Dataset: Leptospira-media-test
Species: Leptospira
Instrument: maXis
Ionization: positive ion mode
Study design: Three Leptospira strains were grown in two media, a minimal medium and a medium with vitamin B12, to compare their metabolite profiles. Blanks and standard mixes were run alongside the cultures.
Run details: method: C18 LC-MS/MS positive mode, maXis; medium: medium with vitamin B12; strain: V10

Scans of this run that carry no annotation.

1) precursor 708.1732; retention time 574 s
HIGH (> 25 %) at m/z 708.1688.
MID (5–25 %) at m/z 223.0633 / 301.0611 / 355.0696 / 356.0786 / 357.0651 / 358.0695 / 360.0312 / 432.0906 / 565.5143.

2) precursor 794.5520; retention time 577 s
HIGH (> 25 %) at m/z 313.2736 / 366.3018.
MID (5–25 %) at m/z 367.3062 / 384.3157 / 433.2307 / 758.5333 / 776.5366 / 777.5394.
LOW (≤ 5 %) at m/z 314.2809 / 759.5406.

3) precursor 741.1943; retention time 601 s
HIGH (> 25 %) at m/z 149.0435 / 167.0555 / 225.0449 / 239.0956 / 299.0636 / 355.0727 / 359.0296 / 415.0375.
MID (5–25 %) at m/z 281.0509 / 300.0628.

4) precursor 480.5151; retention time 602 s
HIGH (> 25 %) at m/z 480.5164.
MID (5–25 %) at m/z 117.9564 / 256.2668.

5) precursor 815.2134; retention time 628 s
HIGH (> 25 %) at m/z 239.0964 / 299.0638 / 355.0722 / 356.0721 / 359.0312.
MID (5–25 %) at m/z 167.0548 / 225.0438 / 281.0504 / 285.0114 / 415.0353.

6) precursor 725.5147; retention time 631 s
HIGH (> 25 %) at m/z 725.5168.
MID (5–25 %) at m/z 285.2422 / 313.2774 / 469.2789 / 497.3073 / 723.6048.

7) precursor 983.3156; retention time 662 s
HIGH (> 25 %) at m/z 299.0625 / 355.0720 / 356.0701 / 359.0287 / 371.1021 / 429.0875 / 445.1249.
MID (5–25 %) at m/z 357.0683 / 372.0999 / 430.0876.

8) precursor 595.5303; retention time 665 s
HIGH (> 25 %) at m/z 313.2755 / 339.2894 / 577.5193.
MID (5–25 %) at m/z 123.1152 / 135.1137 / 265.2583 / 314.2789 / 340.2930 / 341.3080 / 578.5285.

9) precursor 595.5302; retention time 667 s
HIGH (> 25 %) at m/z 313.2764 / 339.2911 / 577.5223.
MID (5–25 %) at m/z 309.3289 / 310.3123 / 314.2795 / 327.3425 / 340.2935 / 341.3074 / 578.5252.

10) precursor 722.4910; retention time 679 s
HIGH (> 25 %) at m/z 495.2671 / 551.3292 / 552.3348 / 607.3903 / 608.3914 / 663.4537 / 664.4579 / 685.4344.
MID (5–25 %) at m/z 496.2722 / 686.4412.

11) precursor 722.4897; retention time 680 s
HIGH (> 25 %) at m/z 495.2693 / 496.2708 / 551.3303 / 552.3313 / 607.3929 / 608.3934 / 663.4541 / 664.4547 / 685.4354.
MID (5–25 %) at m/z 686.4470.

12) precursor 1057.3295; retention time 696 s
HIGH (> 25 %) at m/z 299.0630 / 355.0713 / 356.0717 / 359.0302 / 371.1010 / 429.0891.
MID (5–25 %) at m/z 357.0686 / 372.1055 / 445.1226 / 446.1211.
